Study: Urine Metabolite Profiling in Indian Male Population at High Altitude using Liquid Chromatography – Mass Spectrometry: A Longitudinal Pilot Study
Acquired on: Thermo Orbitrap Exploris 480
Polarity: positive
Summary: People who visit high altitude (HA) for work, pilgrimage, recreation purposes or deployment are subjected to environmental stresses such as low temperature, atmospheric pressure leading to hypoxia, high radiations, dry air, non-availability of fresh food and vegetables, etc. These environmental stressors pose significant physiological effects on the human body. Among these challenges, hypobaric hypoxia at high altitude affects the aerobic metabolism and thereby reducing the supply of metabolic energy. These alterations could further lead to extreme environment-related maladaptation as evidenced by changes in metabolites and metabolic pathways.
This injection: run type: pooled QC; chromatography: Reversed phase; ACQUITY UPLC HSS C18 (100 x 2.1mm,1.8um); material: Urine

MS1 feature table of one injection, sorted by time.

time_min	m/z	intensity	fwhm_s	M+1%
4.36	481.218	4.3e6	5	-
4.36	252.134	3.9e6	5	-
4.36	326.145	3.8e6	8	-
4.36	291.107	3.0e6	6	-
4.36	205.091	2.9e6	6	-
4.36	206.165	2.9e6	5	-
4.36	572.208	2.6e6	4	-
4.38	326.087	1.9e7	5	-
4.38	150.055	1.7e7	5	-
4.38	132.044	1.5e7	5	-
4.38	100.076	1.3e7	5	-
4.38	174.112	1.2e7	5	-
4.38	460.219	7.2e6	5	-
4.38	348.069	6.8e6	5	-
4.38	343.114	6.7e6	5	-
4.38	412.157	5.1e6	4	-
4.38	301.176	3.6e6	4	-
4.38	223.100	3.4e6	5	-
4.38	305.179	3.3e6	4	-
4.38	313.212	2.6e6	6	-
4.38	112.051	2.5e6	5	-
4.40	229.118	1.8e7	7	9
4.40	238.119	7.0e6	5	-
4.40	127.039	6.7e6	5	-
4.40	441.223	5.6e6	5	-
4.40	243.170	4.3e6	5	-
4.40	151.087	3.8e6	4	-
4.40	299.160	3.6e6	5	-
4.40	465.180	3.5e6	4	-
4.40	285.061	2.5e6	6	-
4.41	242.052	2.2e7	6	9
4.41	302.160	1.8e7	9	15
4.41	306.044	1.2e7	5	11
4.41	238.057	1.1e7	5	-
4.41	266.052	1.1e7	5	10
4.41	196.046	8.2e6	5	-
4.41	329.120	5.8e6	5	-
4.41	315.155	5.7e6	5	-
4.41	261.091	5.7e6	6	-
4.41	244.154	5.6e6	5	-
4.41	278.111	4.6e6	4	-
4.41	168.113	4.5e6	5	-
4.41	397.121	3.5e6	6	-
4.41	214.053	3.5e6	4	-
4.41	210.124	3.3e6	5	-
4.41	322.018	3.1e6	5	-
4.41	315.192	3.1e6	4	-
4.41	154.086	2.7e6	5	-
4.41	512.210	2.6e6	4	-
4.41	568.296	2.5e6	5	-
4.43	160.097	9.6e6	11	-
4.43	274.165	7.9e6	7	11
4.43	213.123	4.7e6	9	-
4.43	544.200	4.4e6	4	-
4.43	142.086	3.9e6	6	-
4.43	240.123	3.0e6	6	-
4.43	437.215	2.9e6	5	-
4.44	286.140	2.0e7	5	12
4.44	288.181	1.7e7	10	15
4.44	254.102	1.6e7	6	13
4.44	307.127	1.5e7	6	14
4.44	164.038	8.0e6	7	-
4.44	545.282	7.8e6	5	21
4.44	151.075	7.2e6	5	-
4.44	385.234	5.4e6	5	-
4.44	156.113	5.2e6	4	-
4.44	348.177	4.0e6	7	20
4.44	190.050	4.0e6	4	-
4.44	234.080	3.8e6	5	-
4.44	242.150	3.8e6	4	-
4.44	132.102	3.5e6	7	-
4.44	412.164	3.5e6	5	-
4.44	283.165	3.3e6	4	-
4.44	362.145	2.8e6	5	-
4.44	196.097	2.7e6	6	-
4.44	225.123	2.6e6	6	-
4.44	162.055	2.5e6	8	-
4.46	447.216	1.2e7	14	-
4.46	268.118	6.9e6	7	-
4.46	316.176	6.5e6	4	-
4.46	267.134	6.0e6	8	-
4.46	333.075	5.8e6	4	-
4.46	321.181	4.2e6	3	-
4.46	201.033	3.5e6	4	-
4.46	157.086	3.5e6	8	-
4.46	290.196	3.5e6	6	-
4.46	398.204	3.2e6	5	-
4.46	456.223	3.0e6	4	-
4.46	158.118	2.9e6	7	-
4.46	310.140	2.7e6	5	-
4.46	122.027	2.6e6	9	-
4.46	185.117	2.4e6	9	-
4.48	399.213	1.2e7	5	24
4.48	312.101	1.1e7	5	-
4.48	208.145	5.0e6	5	-
4.48	338.087	4.0e6	6	-
4.48	239.149	3.7e6	4	-
4.48	219.113	3.6e6	5	24
4.48	718.836	3.0e6	5	57
4.48	346.186	3.0e6	5	-
4.48	203.043	2.8e6	3	-
4.48	182.058	2.5e6	5	-
4.49	163.050	1.1e7	5	-
4.49	294.101	9.9e6	6	-
4.49	395.094	6.8e6	5	-
4.49	253.116	5.4e6	4	-
4.49	124.039	4.8e6	6	-
4.49	129.066	4.6e6	6	-
4.49	147.076	3.6e6	6	-
4.49	189.123	3.6e6	4	-
4.49	286.165	3.5e6	9	-
4.49	341.092	3.1e6	4	-
4.49	360.202	2.6e6	4	-
4.49	458.188	2.6e6	4	-
4.49	531.241	2.5e6	4	-
4.51	150.055	1.9e7	5	10
4.51	132.044	1.7e7	4	6
4.51	196.061	1.3e7	5	-
4.51	348.069	8.6e6	5	-
4.51	311.160	8.0e6	4	22
4.51	197.092	8.0e6	7	-
4.51	130.050	7.2e6	35	-
4.51	343.114	6.5e6	5	-
4.51	269.150	5.3e6	5	-
4.51	372.093	4.7e6	5	-
4.51	298.186	4.0e6	4	-
4.51	243.123	3.7e6	6	-
4.51	618.292	3.6e6	6	67
4.51	281.106	3.4e6	6	-
4.51	387.188	3.1e6	6	-
4.51	444.209	2.9e6	5	-
4.51	292.085	2.7e6	6	-
4.51	279.144	2.7e6	4	-
4.53	253.128	1.1e7	5	-
4.53	318.166	9.9e6	6	15
4.53	192.105	8.0e6	5	-
4.53	290.160	8.0e6	4	-
4.53	394.135	6.7e6	5	-
4.53	366.130	5.6e6	5	-
4.53	394.171	5.0e6	6	-
4.53	609.778	4.6e6	5	68
4.53	383.218	4.6e6	6	24
4.53	275.110	4.3e6	5	-
4.53	417.103	3.9e6	5	-
4.53	128.107	3.8e6	5	-
4.53	692.373	3.6e6	4	25
4.53	270.155	3.2e6	5	-
4.53	192.069	3.1e6	7	-
4.53	414.161	3.0e6	4	-
4.53	364.124	2.6e6	5	-
4.53	409.136	2.5e6	5	-
4.54	203.092	2.2e7	5	8
4.54	180.066	1.6e7	6	11
4.54	136.062	5.7e6	4	-
4.54	359.127	3.8e6	4	-
4.54	720.341	3.2e6	5	-
4.54	215.175	3.2e6	4	-
4.54	252.087	3.2e6	6	-
4.54	218.085	3.1e6	5	-
4.54	243.170	3.0e6	6	-
4.54	221.102	2.9e6	4	-
4.56	226.071	1.3e7	5	-
4.56	111.044	1.2e7	4	6
4.56	416.130	1.0e7	5	19
4.56	373.124	5.7e6	5	-
4.56	270.097	3.8e6	6	-
4.56	204.123	2.4e6	6	-
4.57	255.207	1.9e7	4	15
4.57	231.170	1.1e7	5	-
4.57	208.145	6.7e6	5	-
4.57	165.055	5.1e6	8	-
4.57	434.123	4.6e6	5	-
4.57	280.049	4.5e6	7	-
4.57	222.160	4.5e6	4	-
4.57	238.107	4.4e6	7	-
4.57	262.165	4.0e6	6	-
4.57	168.066	4.0e6	7	-
4.57	153.055	3.7e6	7	-
4.57	198.058	3.1e6	5	-
4.57	261.217	2.9e6	4	-
4.59	265.118	1.7e7	5	15
4.59	276.181	1.4e7	4	17
4.59	414.199	9.4e6	5	-
4.59	172.097	7.8e6	6	-
4.59	339.096	5.2e6	5	-
4.59	623.253	4.9e6	4	-
4.59	242.666	4.5e6	4	-
4.59	251.139	4.5e6	7	-
4.59	266.102	4.1e6	4	-
4.59	199.144	3.8e6	6	-
4.59	256.118	3.5e6	6	-
4.59	135.044	3.4e6	6	-
4.59	249.108	3.4e6	6	-
4.59	226.371	3.1e6	14	-
4.61	393.223	2.0e7	8	20
4.61	376.124	1.1e7	7	19
4.61	183.065	3.7e6	13	-
4.61	290.069	2.9e6	5	-
4.61	178.050	2.8e6	6	-
4.61	362.138	2.4e6	17	-
4.62	270.043	9.3e6	6	15
4.62	224.092	7.8e6	5	-
4.62	419.130	6.6e6	6	17
4.62	152.034	5.8e6	5	-
4.62	137.060	5.1e6	8	-
4.62	216.123	4.8e6	5	-
4.62	198.113	3.5e6	7	-
4.62	276.054	3.5e6	9	-
4.62	243.134	3.4e6	6	-
4.62	428.192	3.3e6	4	-
4.62	587.292	3.1e6	4	-
4.62	561.277	3.0e6	3	-
4.64	269.150	1.8e7	6	14
4.64	332.182	1.4e7	5	15
4.64	292.121	1.4e7	6	15
4.64	173.081	6.1e6	6	-
4.64	155.070	5.6e6	6	-
4.64	536.264	5.2e6	3	-
4.64	567.266	3.0e6	3	-
4.64	402.140	2.9e6	6	-
4.64	448.220	2.6e6	17	-
4.64	190.108	2.5e6	5	-
4.64	178.086	2.5e6	6	-
4.64	428.119	2.4e6	4	-
4.65	261.145	1.9e7	6	14
4.65	309.142	1.1e7	5	12
4.65	236.095	9.6e6	8	-
4.65	233.084	9.0e6	5	-
4.65	270.134	7.8e6	6	-
4.65	293.113	7.1e6	4	24
4.65	237.123	6.8e6	5	-
4.65	376.172	5.3e6	6	19
4.65	404.156	3.9e6	4	-
4.65	162.055	3.8e6	5	-
4.65	267.134	3.7e6	8	-
4.65	400.219	3.3e6	5	-
4.65	368.146	3.2e6	6	-
4.65	181.086	3.1e6	12	-
4.65	447.161	3.0e6	4	-
4.65	288.054	3.0e6	4	-
4.65	167.118	2.5e6	5	-
4.67	232.063	1.8e7	5	-
4.67	218.139	1.1e7	5	12
4.67	204.069	9.4e6	4	-
4.67	531.135	7.9e6	7	26
4.67	192.105	7.3e6	4	-
4.67	232.154	6.9e6	4	-
4.67	411.213	5.8e6	8	28
4.67	252.146	5.2e6	4	-
4.67	346.223	5.1e6	9	-
4.67	214.144	4.6e6	4	-
4.67	146.060	3.7e6	6	-
4.67	272.107	3.1e6	6	-
4.67	392.155	2.8e6	6	-
4.67	230.048	2.7e6	4	-
4.67	128.107	2.6e6	5	-
4.67	386.145	2.4e6	5	-
4.69	412.197	1.9e7	5	24
4.69	298.165	1.2e7	4	-
4.69	174.055	9.1e6	5	-
4.69	361.103	6.5e6	4	-
4.69	218.102	4.2e6	5	-
4.69	299.160	3.0e6	6	-
4.70	186.058	2.0e7	3	10
4.70	204.159	1.3e7	4	-
4.70	191.107	7.7e6	5	-
4.70	354.140	5.1e6	5	-
4.70	245.150	4.7e6	6	-
4.70	366.203	4.4e6	4	-
4.70	186.149	3.8e6	4	-
4.70	202.053	3.3e6	4	-
4.70	488.163	2.8e6	4	-
4.72	190.053	1.8e7	6	-
4.72	230.102	1.6e7	5	12
4.72	162.058	1.5e7	6	-
4.72	212.092	1.1e7	5	15
4.72	172.097	9.5e6	6	-
4.72	154.086	9.2e6	5	-
4.72	521.124	8.3e6	5	-
4.72	121.072	6.8e6	35	-
4.72	240.123	6.7e6	5	-
4.72	209.129	6.7e6	5	-
4.72	288.030	6.0e6	6	-
4.72	119.016	5.9e6	6	-
4.72	191.037	5.7e6	6	-
4.72	507.201	4.8e6	4	-
4.72	331.096	4.3e6	6	-
4.72	102.055	4.1e6	7	-
4.72	227.139	4.0e6	5	-
4.72	372.184	3.6e6	6	-
4.72	306.101	3.6e6	8	-
4.72	162.022	3.5e6	5	-
4.72	436.182	3.0e6	7	-
4.72	295.133	2.9e6	4	-
4.72	157.086	2.9e6	7	-
4.72	184.097	2.8e6	5	-
4.72	306.137	2.5e6	6	-
4.74	208.064	1.4e7	6	-
4.74	193.097	1.3e7	3	-
4.74	130.050	8.8e6	34	-
4.74	215.091	6.1e6	9	-
4.74	234.134	5.4e6	5	-
4.74	591.154	5.3e6	4	-
4.74	328.212	4.6e6	5	-
4.74	214.107	4.4e6	6	-
4.74	328.176	4.0e6	4	-
4.74	342.087	3.8e6	4	-
4.74	265.155	3.7e6	5	-
4.74	146.027	3.1e6	6	-
4.74	260.059	3.1e6	7	-
4.74	324.144	2.7e6	5	-
4.74	184.133	2.7e6	5	-
4.74	127.021	2.5e6	5	-
4.74	268.118	2.5e6	5	-
4.75	296.149	1.7e7	5	-
4.75	346.186	1.2e7	5	16
4.75	281.150	1.1e7	5	17
4.75	407.185	5.3e6	4	20
4.75	197.081	3.8e6	14	-
4.75	399.104	3.8e6	5	-
4.75	194.101	3.6e6	4	-
4.75	396.187	3.5e6	6	-
4.75	262.119	2.9e6	5	-
4.75	489.118	2.4e6	7	-
4.77	448.194	1.4e7	4	-
4.77	199.144	1.3e7	4	-
4.77	254.150	9.4e6	5	-
4.77	339.071	7.2e6	5	-
4.77	185.081	5.8e6	5	-
4.77	130.159	5.8e6	5	-
4.77	201.160	5.3e6	5	-
4.77	294.137	4.0e6	5	-
4.77	139.123	3.8e6	9	-
4.77	343.161	3.3e6	5	-
4.77	587.201	2.9e6	7	-
4.77	486.197	2.7e6	4	-
4.77	410.166	2.4e6	5	-
4.78	207.113	9.6e6	5	-
4.78	300.181	9.0e6	5	17
4.78	750.173	6.9e6	5	39
4.78	463.193	5.9e6	13	-
4.78	297.145	4.4e6	5	-
4.78	530.181	3.9e6	5	-
4.78	324.192	3.4e6	4	-
4.78	670.216	3.4e6	4	-
4.78	322.092	2.8e6	4	-
4.80	340.103	2.3e7	5	14
4.80	381.151	2.1e7	5	17
4.80	357.130	2.0e7	5	18
4.80	127.075	1.9e7	5	-
4.80	222.099	1.3e7	5	-
4.80	303.108	1.3e7	5	12
4.80	343.100	8.9e6	5	-
4.80	164.071	7.5e6	5	-
4.80	161.107	7.2e6	5	-
4.80	304.082	5.9e6	5	-
4.80	241.118	5.6e6	6	-
4.80	203.139	5.4e6	4	-
4.80	282.097	4.2e6	5	-
4.80	336.111	4.0e6	5	-
4.80	438.097	3.9e6	5	-
4.80	658.245	3.8e6	4	-
4.80	362.085	3.6e6	5	-
4.80	267.134	3.6e6	6	-
4.80	184.618	3.2e6	4	-
4.80	456.108	3.1e6	5	-
4.80	348.202	3.1e6	4	-
4.80	304.049	2.8e6	7	-
4.80	285.097	2.7e6	5	-
4.80	300.156	2.6e6	12	-
4.82	257.186	1.8e7	5	14
4.82	326.160	8.6e6	4	-
4.82	289.184	8.2e6	12	-
4.82	165.055	7.2e6	6	-
4.82	707.576	5.2e6	4	-
4.82	302.160	5.2e6	10	16
4.82	396.141	4.0e6	6	-
4.82	942.764	3.2e6	4	132
4.82	261.123	3.0e6	10	-
4.82	707.325	3.0e6	4	-
4.82	401.094	2.8e6	4	-
4.82	151.075	2.7e6	13	-
4.82	386.193	2.4e6	4	-
4.83	106.050	8.3e6	4	-
4.83	441.151	7.5e6	6	-
4.83	190.107	7.2e6	5	-
4.83	312.156	7.0e6	4	-
4.83	325.151	6.6e6	5	-
4.83	216.123	6.5e6	5	-
4.83	232.118	5.3e6	5	-
4.83	342.239	4.7e6	6	-
4.83	284.186	3.5e6	4	-
4.83	169.097	2.7e6	7	-
4.83	198.113	2.5e6	5	-
4.83	376.160	2.4e6	4	-
4.85	360.202	6.7e6	5	17
4.85	227.103	6.7e6	5	-
4.85	173.081	5.6e6	5	-
4.85	155.070	4.7e6	5	-
4.85	925.449	3.6e6	4	-
